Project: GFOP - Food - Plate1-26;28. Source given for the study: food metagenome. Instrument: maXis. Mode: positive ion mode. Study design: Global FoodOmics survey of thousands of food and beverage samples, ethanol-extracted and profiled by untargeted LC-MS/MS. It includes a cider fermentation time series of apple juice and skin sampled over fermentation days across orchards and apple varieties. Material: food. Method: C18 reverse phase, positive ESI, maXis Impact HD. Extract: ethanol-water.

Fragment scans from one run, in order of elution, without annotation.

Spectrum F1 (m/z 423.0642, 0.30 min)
185.043,16.6 203.053,52.5 204.053,5.1 244.082,4.0 245.064,19.3 247.041,5.8 365.105,100.0 366.109,11.2 367.114,3.8

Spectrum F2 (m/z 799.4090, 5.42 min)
129.054,3.3 799.406,100.0

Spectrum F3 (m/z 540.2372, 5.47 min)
137.059,18.6 145.030,7.1 161.062,14.0 177.056,21.3 253.084,6.6 268.132,31.0 269.135,16.4 285.110,35.9 286.117,8.1 287.125,5.7 390.171,5.4 540.241,100.0

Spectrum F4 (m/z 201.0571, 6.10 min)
103.056,3.1 115.054,100.0 116.057,7.3 143.049,24.6 159.046,3.8 171.044,8.0 201.055,14.7

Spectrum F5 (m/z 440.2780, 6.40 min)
230.078,5.0 268.263,10.3 285.243,100.0 286.245,24.8

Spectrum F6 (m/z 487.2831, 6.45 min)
86.098,4.5 104.108,28.7 146.983,21.9 185.058,3.2 285.243,30.4 286.237,3.8 431.219,100.0 432.224,12.2 450.297,5.7

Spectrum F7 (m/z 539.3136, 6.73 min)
86.098,9.2 95.086,3.1 104.108,5.3 123.119,3.1 146.982,100.0 164.994,5.7 184.071,3.1 212.053,3.5 240.100,8.7 337.274,86.0 338.279,13.7 359.256,6.1 483.249,71.1 484.252,10.8 539.315,4.2

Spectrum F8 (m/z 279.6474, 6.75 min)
86.095,3.7 93.072,3.2 104.106,4.9 122.037,7.7 125.002,8.2 131.000,4.1 137.060,100.0 138.064,13.5 147.044,4.4 184.074,5.3 240.104,3.0

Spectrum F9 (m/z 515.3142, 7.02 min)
86.097,3.8 104.108,36.1 146.982,13.8 184.074,3.8 313.274,21.4 314.278,3.1 459.249,100.0 460.252,15.8 478.331,8.6 485.776,4.4 515.313,5.0

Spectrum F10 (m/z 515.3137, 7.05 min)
86.097,4.3 104.107,35.4 146.982,15.6 184.074,5.8 313.275,25.3 314.277,3.0 459.249,100.0 460.253,15.3 478.259,3.1 478.331,9.1 485.777,3.3 515.313,5.3

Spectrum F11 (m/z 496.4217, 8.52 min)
89.060,66.8 133.086,98.9 177.112,50.7 184.074,100.0 283.179,72.4 494.560,31.7

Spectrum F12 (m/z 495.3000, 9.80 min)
184.069,1.7 495.300,100.0
